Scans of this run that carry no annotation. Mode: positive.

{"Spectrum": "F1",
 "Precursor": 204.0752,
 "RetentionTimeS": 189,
 "mz_array": [117.016, 118.024, 122.020, 130.027, 132.043, 133.013, 133.044, 144.044, 146.025, 147.032, 148.040, 158.027, 160.043, 161.051, 162.058, 176.040, 176.075, 178.056, 186.063, 188.043, 202.060, 204.076],
 "intensity_array": [16, 46, 17, 16, 100, 19, 15, 27, 39, 22, 34, 29, 33, 28, 15, 20, 20, 16, 12, 18, 18, 88]}

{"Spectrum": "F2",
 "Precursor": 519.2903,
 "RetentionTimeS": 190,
 "mz_array": [86.048, 101.027, 110.029, 120.040, 121.045, 136.041, 137.023, 152.073, 163.007, 165.070, 180.073, 195.062, 197.100, 227.090, 231.088, 261.103, 262.105, 276.115, 278.132, 516.170, 516.210, 517.199],
 "intensity_array": [10, 8, 22, 100, 10, 6, 6, 15, 10, 23, 12, 6, 8, 15, 7, 24, 8, 26, 12, 9, 14, 18]}

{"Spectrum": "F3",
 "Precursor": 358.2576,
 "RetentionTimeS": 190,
 "mz_array": [80.984, 86.049, 110.017, 120.041, 136.039, 137.022, 148.041, 160.044, 176.076, 188.042, 199.153, 200.067, 216.078, 242.096, 258.093, 282.096, 310.130, 338.125, 340.140, 342.118, 356.138, 356.174],
 "intensity_array": [14, 100, 15, 19, 20, 17, 16, 17, 16, 17, 26, 15, 15, 16, 13, 13, 14, 28, 15, 14, 85, 56]}

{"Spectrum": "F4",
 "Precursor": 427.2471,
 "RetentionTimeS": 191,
 "mz_array": [86.049, 120.040, 136.040, 151.043, 154.089, 157.099, 160.044, 163.006, 177.024, 185.099, 188.042, 195.060, 197.100, 231.085, 244.072, 267.127, 408.139, 410.157, 424.167, 424.211, 425.167, 425.200],
 "intensity_array": [96, 37, 31, 31, 70, 41, 30, 51, 28, 31, 40, 70, 51, 26, 27, 29, 29, 26, 39, 29, 100, 96]}

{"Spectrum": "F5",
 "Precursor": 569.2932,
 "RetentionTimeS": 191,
 "mz_array": [86.049, 110.029, 120.042, 136.038, 152.073, 156.044, 159.059, 180.072, 183.121, 195.060, 211.118, 216.098, 231.084, 259.090, 274.087, 328.210, 456.205, 457.211, 566.218, 566.259, 567.230, 569.295],
 "intensity_array": [8, 8, 5, 4, 32, 5, 5, 19, 8, 4, 8, 24, 6, 7, 4, 7, 15, 4, 13, 12, 14, 100]}

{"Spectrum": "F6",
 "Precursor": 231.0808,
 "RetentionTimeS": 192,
 "mz_array": [118.024, 121.035, 129.031, 146.026, 157.031, 160.043, 167.054, 173.029, 174.057, 175.045, 186.063, 188.054, 188.077, 189.059, 195.052, 198.040, 199.057, 201.029, 213.068, 215.056, 216.056, 231.080],
 "intensity_array": [17, 15, 17, 14, 17, 30, 19, 21, 17, 21, 20, 29, 15, 15, 15, 17, 17, 28, 17, 47, 52, 100]}

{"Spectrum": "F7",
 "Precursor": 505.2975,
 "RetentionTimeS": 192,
 "mz_array": [70.013, 86.049, 120.039, 136.039, 147.008, 152.073, 161.027, 163.007, 180.072, 183.122, 189.025, 195.060, 209.101, 211.120, 231.085, 247.121, 345.157, 395.180, 406.223, 502.206, 503.214, 505.299],
 "intensity_array": [12, 9, 10, 9, 11, 51, 8, 9, 36, 9, 8, 12, 7, 8, 8, 7, 16, 8, 16, 17, 25, 100]}

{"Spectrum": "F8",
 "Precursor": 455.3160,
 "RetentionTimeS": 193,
 "mz_array": [70.013, 80.984, 86.048, 110.030, 116.029, 137.022, 140.106, 163.007, 172.077, 178.058, 183.120, 184.121, 195.059, 197.100, 211.119, 225.099, 245.163, 295.129, 342.225, 452.205, 453.196, 453.239],
 "intensity_array": [17, 12, 28, 18, 18, 10, 25, 13, 10, 11, 100, 10, 24, 12, 48, 11, 10, 17, 19, 13, 37, 27]}

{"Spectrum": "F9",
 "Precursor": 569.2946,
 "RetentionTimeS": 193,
 "mz_array": [110.028, 120.042, 136.038, 152.073, 163.005, 180.074, 183.119, 195.059, 202.059, 211.118, 216.096, 233.105, 259.088, 263.121, 313.164, 341.159, 360.182, 456.206, 566.262, 567.240, 567.279, 569.293],
 "intensity_array": [18, 23, 17, 22, 16, 12, 13, 18, 12, 14, 26, 13, 13, 14, 29, 13, 12, 12, 33, 38, 38, 100]}

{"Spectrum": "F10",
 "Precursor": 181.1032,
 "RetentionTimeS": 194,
 "mz_array": [72.029, 109.034, 110.005, 111.014, 111.049, 121.036, 122.041, 123.015, 124.022, 125.031, 134.020, 135.026, 135.054, 137.033, 138.042, 139.049, 151.052, 152.060, 153.066, 162.059, 166.079, 181.104],
 "intensity_array": [12, 8, 5, 17, 15, 8, 6, 20, 9, 9, 5, 5, 5, 100, 51, 46, 31, 35, 9, 7, 7, 28]}

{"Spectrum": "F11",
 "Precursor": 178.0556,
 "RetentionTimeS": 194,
 "mz_array": [111.012, 120.005, 120.041, 121.012, 122.019, 126.988, 132.042, 133.014, 134.022, 135.030, 137.034, 138.041, 139.050, 148.041, 149.013, 150.057, 152.060, 160.043, 163.030, 176.041, 176.075, 178.055],
 "intensity_array": [23, 57, 35, 23, 27, 41, 23, 46, 98, 24, 82, 42, 30, 47, 64, 50, 36, 30, 28, 27, 48, 100]}

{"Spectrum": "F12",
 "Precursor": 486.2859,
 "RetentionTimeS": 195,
 "mz_array": [80.984, 86.049, 120.041, 131.079, 132.064, 136.039, 152.072, 163.007, 180.074, 195.061, 197.101, 214.081, 215.088, 227.115, 242.127, 243.112, 247.122, 261.101, 483.180, 483.223, 484.194, 484.237],
 "intensity_array": [22, 100, 27, 20, 32, 27, 39, 19, 21, 38, 38, 31, 18, 44, 76, 85, 19, 18, 31, 40, 80, 56]}

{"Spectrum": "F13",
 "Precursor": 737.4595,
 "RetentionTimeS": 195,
 "mz_array": [86.049, 98.051, 163.006, 181.140, 211.155, 212.158, 237.137, 239.153, 240.155, 245.091, 338.231, 379.151, 395.257, 578.366, 606.361, 607.369, 734.252, 734.302, 734.380, 735.333, 735.453, 737.458],
 "intensity_array": [7, 73, 9, 7, 65, 8, 15, 55, 8, 27, 41, 10, 31, 11, 27, 9, 12, 13, 12, 14, 9, 100]}

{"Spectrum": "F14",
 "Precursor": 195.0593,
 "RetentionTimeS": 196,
 "mz_array": [83.012, 108.997, 110.029, 123.003, 138.029, 139.032, 195.060],
 "intensity_array": [6, 3, 22, 13, 100, 5, 31]}

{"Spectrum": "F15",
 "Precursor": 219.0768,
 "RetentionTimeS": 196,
 "mz_array": [134.022, 137.033, 147.034, 147.051, 148.041, 158.037, 159.046, 160.042, 161.026, 161.049, 174.058, 175.059, 176.041, 177.056, 178.055, 192.074, 200.044, 202.059, 203.034, 204.051, 217.143, 219.076],
 "intensity_array": [26, 45, 34, 26, 37, 32, 44, 49, 68, 27, 45, 26, 55, 28, 26, 27, 27, 29, 31, 28, 24, 100]}

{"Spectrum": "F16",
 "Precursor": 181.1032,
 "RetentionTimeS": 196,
 "mz_array": [80.985, 83.012, 95.004, 97.031, 109.033, 110.006, 111.013, 121.039, 122.027, 122.053, 123.015, 123.051, 125.031, 126.036, 136.075, 137.034, 138.042, 139.050, 151.052, 152.060, 153.066, 181.104],
 "intensity_array": [6, 11, 6, 12, 10, 36, 78, 7, 5, 5, 27, 6, 100, 7, 10, 50, 29, 18, 20, 25, 6, 21]}

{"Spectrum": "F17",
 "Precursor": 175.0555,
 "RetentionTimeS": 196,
 "mz_array": [80.984, 106.022, 107.018, 115.013, 118.025, 120.040, 130.027, 131.023, 132.031, 133.015, 133.039, 134.021, 145.041, 146.024, 146.048, 147.056, 148.040, 158.064, 159.035, 160.042, 161.053, 175.057],
 "intensity_array": [15, 10, 17, 14, 16, 19, 36, 32, 48, 28, 15, 18, 76, 9, 51, 55, 21, 15, 11, 11, 9, 100]}

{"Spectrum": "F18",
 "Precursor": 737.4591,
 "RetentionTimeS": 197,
 "mz_array": [98.051, 110.029, 120.041, 163.004, 181.139, 211.119, 211.156, 237.137, 239.153, 244.109, 245.092, 329.159, 338.229, 339.234, 395.254, 606.361, 734.278, 734.361, 735.311, 735.376, 735.454, 737.459],
 "intensity_array": [74, 22, 17, 17, 21, 20, 64, 18, 52, 19, 23, 38, 49, 17, 38, 27, 47, 37, 47, 34, 32, 100]}

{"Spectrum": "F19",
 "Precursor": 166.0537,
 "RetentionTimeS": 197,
 "mz_array": [91.007, 96.000, 106.024, 107.029, 108.002, 108.037, 110.019, 121.040, 123.024, 124.035, 126.016, 133.013, 134.017, 136.040, 138.019, 146.024, 148.040, 149.048, 150.021, 151.028, 164.037, 166.055],
 "intensity_array": [14, 14, 10, 10, 10, 13, 12, 16, 12, 12, 12, 100, 12, 13, 11, 11, 58, 10, 11, 10, 12, 25]}

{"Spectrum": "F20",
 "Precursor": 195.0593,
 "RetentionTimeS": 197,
 "mz_array": [83.012, 110.029, 123.003, 138.029, 139.033, 195.060],
 "intensity_array": [5, 21, 12, 100, 5, 30]}

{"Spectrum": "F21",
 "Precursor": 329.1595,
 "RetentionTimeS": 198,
 "mz_array": [123.005, 136.039, 137.023, 145.065, 147.009, 149.024, 161.027, 164.075, 201.072, 213.068, 216.076, 228.077, 235.088, 268.077, 269.133, 270.095, 282.090, 284.113, 312.108, 327.123, 327.156, 329.162],
 "intensity_array": [21, 23, 45, 17, 33, 20, 24, 20, 24, 24, 21, 27, 23, 20, 17, 20, 19, 21, 19, 50, 39, 100]}

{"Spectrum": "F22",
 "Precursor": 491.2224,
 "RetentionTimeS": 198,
 "mz_array": [86.049, 120.040, 147.009, 148.012, 187.047, 195.059, 211.049, 213.065, 219.125, 221.104, 233.141, 293.137, 294.139, 311.149, 312.151, 313.162, 329.160, 330.164, 331.174, 488.208, 489.201, 489.302],
 "intensity_array": [8, 9, 74, 10, 7, 7, 6, 27, 11, 8, 9, 67, 16, 42, 10, 8, 100, 24, 13, 10, 15, 8]}

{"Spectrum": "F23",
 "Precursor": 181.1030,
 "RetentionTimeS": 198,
 "mz_array": [72.029, 83.012, 95.005, 97.031, 109.035, 110.005, 111.013, 112.018, 121.034, 123.016, 123.051, 124.022, 125.031, 136.064, 137.034, 138.039, 139.048, 147.033, 151.052, 152.059, 166.077, 181.103],
 "intensity_array": [4, 11, 4, 9, 4, 6, 56, 5, 5, 26, 5, 5, 20, 6, 100, 13, 7, 4, 24, 61, 7, 21]}

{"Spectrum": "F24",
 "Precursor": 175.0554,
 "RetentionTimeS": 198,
 "mz_array": [104.007, 107.018, 118.025, 120.039, 130.026, 131.025, 132.030, 133.014, 133.039, 134.023, 145.041, 146.025, 146.048, 147.032, 147.055, 148.040, 158.026, 158.061, 159.035, 160.040, 161.050, 175.055],
 "intensity_array": [17, 23, 17, 17, 45, 31, 50, 21, 21, 34, 51, 16, 49, 14, 44, 30, 25, 16, 16, 37, 24, 100]}

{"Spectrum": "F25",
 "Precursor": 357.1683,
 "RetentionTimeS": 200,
 "mz_array": [86.049, 95.999, 103.011, 120.041, 121.045, 131.011, 137.024, 146.025, 147.029, 162.060, 164.039, 166.055, 192.039, 202.060, 207.086, 220.072, 296.116, 310.126, 338.124, 355.154, 355.187, 357.169],
 "intensity_array": [12, 85, 13, 100, 8, 8, 13, 86, 10, 9, 8, 31, 12, 9, 14, 9, 9, 10, 11, 23, 17, 53]}

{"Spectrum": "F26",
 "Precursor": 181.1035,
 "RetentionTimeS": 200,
 "mz_array": [79.005, 83.012, 95.014, 109.036, 111.013, 118.025, 121.035, 123.016, 123.051, 125.031, 137.034, 138.043, 139.048, 141.020, 151.052, 152.060, 153.067, 162.059, 165.059, 166.077, 179.089, 181.104],
 "intensity_array": [4, 12, 4, 5, 100, 3, 5, 7, 4, 13, 45, 5, 7, 3, 12, 15, 3, 3, 12, 9, 4, 11]}

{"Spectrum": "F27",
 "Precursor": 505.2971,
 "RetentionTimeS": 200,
 "mz_array": [80.984, 86.049, 120.042, 136.037, 152.074, 158.084, 163.007, 180.071, 195.058, 209.102, 217.072, 233.141, 235.120, 245.067, 246.088, 253.171, 263.118, 366.259, 406.225, 502.219, 503.218, 505.298],
 "intensity_array": [15, 30, 14, 10, 41, 27, 18, 32, 17, 13, 16, 22, 80, 10, 10, 21, 10, 14, 16, 26, 36, 100]}

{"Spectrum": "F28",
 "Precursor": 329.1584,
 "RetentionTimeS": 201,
 "mz_array": [95.999, 137.023, 138.092, 150.055, 174.062, 176.041, 188.042, 202.061, 216.077, 218.056, 228.076, 240.081, 268.078, 270.058, 270.092, 282.092, 284.109, 285.105, 310.094, 312.107, 327.124, 327.158],
 "intensity_array": [47, 58, 54, 47, 43, 47, 50, 50, 58, 53, 42, 47, 45, 52, 47, 56, 56, 46, 48, 52, 97, 100]}

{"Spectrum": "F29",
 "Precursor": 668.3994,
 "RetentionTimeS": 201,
 "mz_array": [86.049, 120.040, 163.006, 199.153, 227.152, 241.060, 284.106, 311.124, 312.103, 313.107, 397.199, 398.202, 425.195, 426.200, 427.204, 510.289, 538.284, 539.284, 665.271, 665.329, 666.258, 666.317],
 "intensity_array": [41, 8, 7, 9, 9, 6, 13, 5, 48, 10, 67, 14, 100, 22, 5, 9, 29, 7, 12, 13, 18, 21]}

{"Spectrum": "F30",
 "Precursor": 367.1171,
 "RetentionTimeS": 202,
 "mz_array": [116.992, 120.041, 135.006, 137.023, 144.993, 146.025, 150.056, 151.040, 163.006, 188.043, 214.061, 226.066, 282.093, 284.075, 310.091, 322.130, 348.116, 350.123, 352.136, 364.145, 365.142, 365.172],
 "intensity_array": [8, 7, 17, 8, 11, 10, 6, 6, 100, 21, 7, 7, 6, 6, 6, 10, 6, 9, 6, 6, 21, 16]}

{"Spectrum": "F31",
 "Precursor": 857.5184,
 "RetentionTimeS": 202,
 "mz_array": [86.049, 110.029, 120.040, 136.039, 163.007, 177.024, 184.078, 205.074, 211.119, 226.094, 319.128, 409.241, 467.180, 554.247, 561.336, 585.342, 744.430, 854.306, 854.408, 855.350, 855.433, 857.522],
 "intensity_array": [4, 4, 7, 3, 7, 3, 5, 3, 3, 3, 5, 3, 3, 3, 5, 4, 4, 7, 12, 9, 11, 100]}

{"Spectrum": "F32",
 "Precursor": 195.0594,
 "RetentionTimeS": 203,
 "mz_array": [83.012, 110.029, 123.003, 138.029, 139.032, 195.060],
 "intensity_array": [6, 21, 13, 100, 6, 30]}

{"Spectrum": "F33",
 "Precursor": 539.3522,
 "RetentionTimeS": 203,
 "mz_array": [86.049, 87.052, 131.079, 155.047, 183.047, 199.153, 227.152, 268.147, 296.143, 297.146, 381.239, 382.242, 409.236, 410.240, 537.187, 537.233],
 "intensity_array": [100, 5, 4, 5, 6, 16, 9, 19, 44, 9, 33, 8, 36, 11, 3, 4]}

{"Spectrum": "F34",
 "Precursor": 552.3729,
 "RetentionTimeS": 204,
 "mz_array": [70.013, 86.048, 110.029, 150.057, 182.088, 183.119, 184.122, 211.118, 212.120, 227.090, 229.131, 230.135, 245.107, 306.201, 324.214, 342.225, 439.284, 549.230, 549.303, 550.212, 552.371],
 "intensity_array": [8, 7, 12, 7, 9, 38, 4, 56, 8, 7, 100, 14, 4, 4, 12, 4, 3, 6, 4, 6, 11]}

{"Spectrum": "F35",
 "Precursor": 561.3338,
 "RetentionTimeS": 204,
 "mz_array": [86.049, 110.029, 120.041, 136.038, 163.006, 177.025, 179.049, 197.100, 207.087, 225.097, 233.105, 244.108, 245.107, 261.102, 295.150, 392.204, 558.225, 558.250, 558.318, 559.217, 559.253, 561.335],
 "intensity_array": [5, 4, 3, 3, 3, 2, 3, 5, 5, 2, 6, 5, 5, 2, 3, 3, 5, 5, 3, 7, 7, 100]}

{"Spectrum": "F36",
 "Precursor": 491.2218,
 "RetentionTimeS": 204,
 "mz_array": [105.026, 137.023, 145.065, 147.009, 148.011, 149.025, 161.028, 219.124, 245.107, 249.106, 251.121, 267.117, 293.136, 294.139, 311.148, 312.151, 329.160, 330.164, 331.166, 488.207, 489.200, 491.218],
 "intensity_array": [4, 4, 4, 47, 5, 4, 7, 8, 6, 7, 4, 11, 19, 5, 29, 8, 100, 25, 4, 4, 7, 7]}

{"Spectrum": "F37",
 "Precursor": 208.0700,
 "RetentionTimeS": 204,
 "mz_array": [82.017, 94.019, 106.022, 108.002, 118.025, 119.031, 120.005, 120.040, 122.020, 122.056, 132.042, 134.023, 134.058, 136.040, 146.025, 147.033, 150.057, 160.042, 162.058, 178.056, 180.072, 190.058],
 "intensity_array": [25, 100, 52, 54, 32, 26, 27, 40, 86, 40, 33, 46, 75, 27, 42, 31, 39, 35, 64, 28, 34, 45]}

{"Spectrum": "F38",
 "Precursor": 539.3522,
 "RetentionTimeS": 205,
 "mz_array": [80.984, 86.049, 110.030, 155.048, 176.041, 183.047, 195.059, 199.154, 227.151, 245.103, 268.146, 296.143, 297.146, 381.239, 382.242, 409.235, 410.237, 536.214, 536.269, 536.309, 537.220, 537.264],
 "intensity_array": [5, 100, 7, 5, 6, 6, 8, 17, 7, 5, 19, 40, 7, 27, 7, 28, 6, 12, 9, 10, 16, 13]}

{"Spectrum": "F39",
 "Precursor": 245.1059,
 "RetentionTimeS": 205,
 "mz_array": [121.035, 122.045, 135.054, 148.038, 156.048, 162.022, 170.065, 172.046, 174.060, 176.041, 186.062, 187.056, 188.044, 189.049, 200.079, 201.075, 213.076, 215.057, 229.073, 230.081, 243.092, 245.107],
 "intensity_array": [6, 8, 30, 6, 9, 11, 8, 7, 6, 11, 6, 6, 6, 6, 9, 8, 11, 12, 100, 33, 10, 70]}

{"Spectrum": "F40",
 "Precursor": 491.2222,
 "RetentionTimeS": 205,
 "mz_array": [86.049, 120.041, 147.009, 148.012, 149.025, 158.083, 168.069, 172.078, 179.087, 195.059, 207.086, 219.124, 220.128, 267.115, 293.136, 311.148, 312.149, 329.161, 330.163, 488.202, 489.201, 489.244],
 "intensity_array": [9, 10, 53, 6, 5, 15, 5, 12, 12, 8, 10, 31, 6, 7, 18, 25, 7, 100, 25, 11, 16, 11]}

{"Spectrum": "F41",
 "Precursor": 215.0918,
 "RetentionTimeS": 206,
 "mz_array": [105.027, 109.034, 111.013, 137.032, 144.045, 146.025, 146.059, 147.032, 154.031, 160.041, 162.057, 170.028, 172.047, 174.061, 186.062, 198.060, 199.059, 200.063, 201.048, 203.032, 213.078, 215.092],
 "intensity_array": [100, 38, 68, 22, 18, 24, 21, 20, 28, 19, 25, 21, 69, 22, 18, 28, 26, 18, 18, 19, 22, 29]}

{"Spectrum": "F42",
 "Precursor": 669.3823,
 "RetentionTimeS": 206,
 "mz_array": [86.049, 120.040, 157.100, 199.152, 227.151, 241.059, 245.163, 284.107, 312.104, 313.108, 397.199, 398.203, 425.195, 426.200, 510.288, 538.284, 539.287, 666.267, 666.313, 666.351, 667.270, 667.323],
 "intensity_array": [87, 8, 8, 14, 9, 13, 34, 18, 68, 13, 100, 17, 92, 19, 10, 22, 9, 10, 11, 9, 15, 15]}

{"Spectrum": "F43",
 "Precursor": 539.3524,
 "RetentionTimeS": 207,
 "mz_array": [86.049, 87.053, 120.042, 137.022, 155.048, 159.055, 170.123, 183.047, 189.067, 195.059, 199.153, 227.152, 268.146, 296.144, 297.144, 381.241, 382.241, 409.236, 410.238, 536.203, 536.316, 537.220],
 "intensity_array": [100, 6, 5, 6, 6, 6, 6, 6, 4, 11, 14, 7, 15, 32, 7, 33, 6, 34, 11, 14, 5, 17]}

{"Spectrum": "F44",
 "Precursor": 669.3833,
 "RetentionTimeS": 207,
 "mz_array": [86.049, 110.027, 120.041, 163.007, 177.026, 199.155, 227.152, 241.060, 245.163, 284.105, 312.103, 313.107, 397.198, 398.199, 425.196, 426.200, 510.285, 538.284, 539.287, 666.213, 666.296, 667.272],
 "intensity_array": [81, 8, 11, 12, 8, 10, 12, 9, 24, 13, 58, 15, 90, 20, 100, 22, 8, 29, 9, 9, 26, 22]}

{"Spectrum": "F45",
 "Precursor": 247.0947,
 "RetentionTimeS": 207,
 "mz_array": [115.010, 121.033, 135.054, 145.038, 148.039, 159.056, 173.076, 174.059, 175.056, 176.042, 177.044, 187.059, 190.061, 201.075, 204.052, 204.072, 213.074, 215.056, 218.093, 229.074, 230.080, 245.107],
 "intensity_array": [15, 17, 37, 14, 14, 14, 16, 15, 18, 19, 14, 16, 14, 43, 19, 19, 20, 16, 16, 100, 42, 43]}

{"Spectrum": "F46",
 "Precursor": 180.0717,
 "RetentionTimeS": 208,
 "mz_array": [105.026, 106.024, 109.010, 111.012, 118.024, 119.030, 122.019, 124.034, 133.015, 134.021, 136.038, 137.032, 146.025, 147.032, 148.037, 150.059, 151.064, 152.060, 160.043, 162.058, 178.057, 180.073],
 "intensity_array": [9, 8, 12, 8, 15, 10, 8, 9, 40, 12, 12, 10, 28, 100, 14, 9, 7, 12, 9, 37, 15, 10]}

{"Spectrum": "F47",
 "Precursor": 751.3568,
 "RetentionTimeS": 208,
 "mz_array": [86.049, 110.027, 120.039, 136.038, 163.006, 177.022, 183.121, 211.120, 216.076, 244.076, 247.098, 384.163, 395.221, 409.233, 748.264, 748.340, 748.373, 748.433, 749.307, 749.362, 749.448, 751.359],
 "intensity_array": [5, 5, 6, 5, 4, 3, 4, 5, 4, 6, 4, 4, 4, 4, 9, 11, 10, 8, 12, 12, 7, 100]}

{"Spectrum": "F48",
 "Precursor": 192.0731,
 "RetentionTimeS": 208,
 "mz_array": [83.011, 110.029, 122.021, 123.003, 133.014, 134.022, 138.029, 146.024, 148.041, 174.061, 190.059, 192.073],
 "intensity_array": [6, 24, 4, 11, 6, 4, 100, 7, 5, 4, 4, 6]}

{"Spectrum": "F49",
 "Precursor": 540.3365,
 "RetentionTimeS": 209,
 "mz_array": [86.049, 87.053, 132.064, 155.047, 183.047, 199.154, 227.152, 245.164, 246.168, 268.146, 296.144, 297.146, 381.240, 382.243, 409.236, 410.238],
 "intensity_array": [100, 6, 4, 9, 8, 16, 9, 36, 4, 16, 27, 6, 13, 4, 10, 3]}

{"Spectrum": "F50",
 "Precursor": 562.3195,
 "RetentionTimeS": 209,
 "mz_array": [80.985, 86.048, 110.028, 120.040, 207.086, 227.088, 245.098, 290.129, 317.143, 318.130, 336.139, 337.142, 403.222, 404.228, 431.223, 449.230, 450.233, 451.234, 559.217, 560.224, 560.272, 562.320],
 "intensity_array": [2, 3, 2, 3, 4, 3, 3, 2, 3, 3, 22, 4, 6, 2, 2, 56, 13, 3, 3, 6, 4, 100]}

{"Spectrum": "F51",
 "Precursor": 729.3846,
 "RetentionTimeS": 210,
 "mz_array": [86.050, 110.029, 120.041, 136.035, 163.006, 177.027, 183.120, 184.078, 213.136, 233.143, 245.091, 246.096, 261.140, 358.185, 372.182, 457.274, 469.210, 726.273, 726.333, 726.380, 727.282, 727.343],
 "intensity_array": [12, 7, 34, 5, 11, 5, 5, 7, 6, 21, 100, 8, 12, 8, 17, 5, 5, 13, 18, 21, 20, 20]}

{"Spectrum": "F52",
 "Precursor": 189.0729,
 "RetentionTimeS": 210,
 "mz_array": [80.001, 115.014, 118.023, 121.035, 132.039, 133.014, 134.022, 144.046, 145.040, 146.024, 146.048, 147.033, 147.053, 148.038, 159.058, 160.042, 160.068, 161.074, 162.057, 172.044, 173.050, 189.074],
 "intensity_array": [11, 18, 21, 50, 16, 18, 12, 23, 39, 21, 39, 20, 13, 20, 37, 31, 25, 22, 17, 16, 11, 100]}

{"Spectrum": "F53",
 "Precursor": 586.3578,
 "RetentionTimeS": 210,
 "mz_array": [70.013, 86.048, 120.040, 183.120, 185.137, 211.119, 213.135, 217.109, 218.110, 229.131, 230.132, 231.145, 233.142, 245.106, 246.109, 358.200, 359.204, 376.212, 457.276, 583.243, 584.248, 586.351],
 "intensity_array": [11, 12, 16, 16, 11, 22, 8, 64, 10, 45, 7, 9, 7, 100, 19, 44, 11, 7, 11, 10, 11, 9]}

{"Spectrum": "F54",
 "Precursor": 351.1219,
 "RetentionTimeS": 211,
 "mz_array": [80.985, 119.009, 122.020, 137.024, 146.025, 147.009, 148.013, 160.042, 187.066, 188.043, 195.060, 198.061, 219.053, 226.062, 248.118, 264.082, 280.115, 292.077, 306.104, 335.131, 349.145, 351.124],
 "intensity_array": [5, 22, 4, 5, 4, 100, 13, 4, 4, 5, 4, 4, 4, 7, 11, 4, 7, 4, 4, 4, 14, 10]}

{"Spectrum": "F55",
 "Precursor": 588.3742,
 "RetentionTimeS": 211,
 "mz_array": [70.013, 86.048, 120.040, 183.119, 185.135, 211.119, 213.134, 217.108, 218.111, 229.132, 233.141, 245.106, 246.109, 261.139, 358.201, 359.202, 457.279, 585.265, 586.222, 586.271, 586.352, 588.372],
 "intensity_array": [9, 17, 16, 10, 9, 13, 8, 65, 10, 27, 10, 100, 15, 7, 39, 10, 10, 21, 17, 20, 9, 12]}

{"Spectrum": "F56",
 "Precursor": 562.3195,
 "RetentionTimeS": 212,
 "mz_array": [80.984, 86.050, 110.029, 120.040, 136.040, 137.022, 183.119, 195.057, 196.106, 200.045, 207.087, 227.088, 245.092, 246.092, 336.140, 358.184, 449.229, 450.234, 559.216, 559.314, 560.227, 562.320],
 "intensity_array": [8, 11, 20, 9, 8, 9, 10, 11, 10, 8, 52, 18, 39, 8, 24, 22, 60, 11, 22, 10, 32, 100]}

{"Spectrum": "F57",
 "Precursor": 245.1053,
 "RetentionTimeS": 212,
 "mz_array": [117.017, 118.024, 121.036, 132.042, 146.024, 148.040, 153.033, 160.042, 170.029, 172.078, 174.059, 176.039, 187.062, 188.044, 200.077, 201.078, 202.061, 215.059, 228.073, 229.072, 243.091, 245.106],
 "intensity_array": [32, 40, 23, 46, 61, 25, 23, 44, 30, 28, 31, 23, 23, 29, 24, 28, 23, 40, 24, 53, 100, 60]}

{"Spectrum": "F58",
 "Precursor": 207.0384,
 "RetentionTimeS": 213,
 "mz_array": [79.004, 91.007, 103.011, 105.026, 107.006, 119.009, 120.011, 122.020, 133.027, 135.006, 135.053, 137.024, 146.002, 148.040, 149.072, 161.027, 162.031, 164.015, 165.023, 178.056, 179.042, 207.038],
 "intensity_array": [14, 14, 7, 17, 18, 100, 9, 10, 75, 29, 7, 16, 13, 7, 15, 89, 11, 18, 30, 8, 7, 70]}

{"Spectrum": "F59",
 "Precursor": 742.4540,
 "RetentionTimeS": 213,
 "mz_array": [86.048, 120.040, 127.047, 155.047, 183.119, 211.119, 231.147, 245.106, 284.122, 302.132, 324.214, 399.193, 441.299, 442.302, 484.285, 512.283, 597.376, 625.372, 739.318, 739.384, 740.306, 742.454],
 "intensity_array": [16, 22, 20, 61, 66, 95, 30, 19, 23, 34, 53, 38, 100, 31, 22, 35, 17, 32, 15, 16, 20, 52]}

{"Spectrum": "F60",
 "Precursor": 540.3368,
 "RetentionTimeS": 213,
 "mz_array": [80.984, 86.049, 87.052, 120.040, 132.064, 183.048, 195.060, 199.153, 200.043, 207.040, 207.086, 245.164, 246.165, 256.078, 268.146, 296.143, 381.241, 409.236, 537.190, 537.227, 537.272, 538.217],
 "intensity_array": [8, 100, 9, 11, 8, 9, 10, 13, 7, 8, 9, 27, 7, 7, 13, 32, 25, 12, 10, 12, 10, 20]}

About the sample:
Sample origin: Pseudomonas fluorescens
Mass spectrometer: impact HD
Sample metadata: extract: 50% methanol in water; material: ground coffee culture extract; time: day 1
Title: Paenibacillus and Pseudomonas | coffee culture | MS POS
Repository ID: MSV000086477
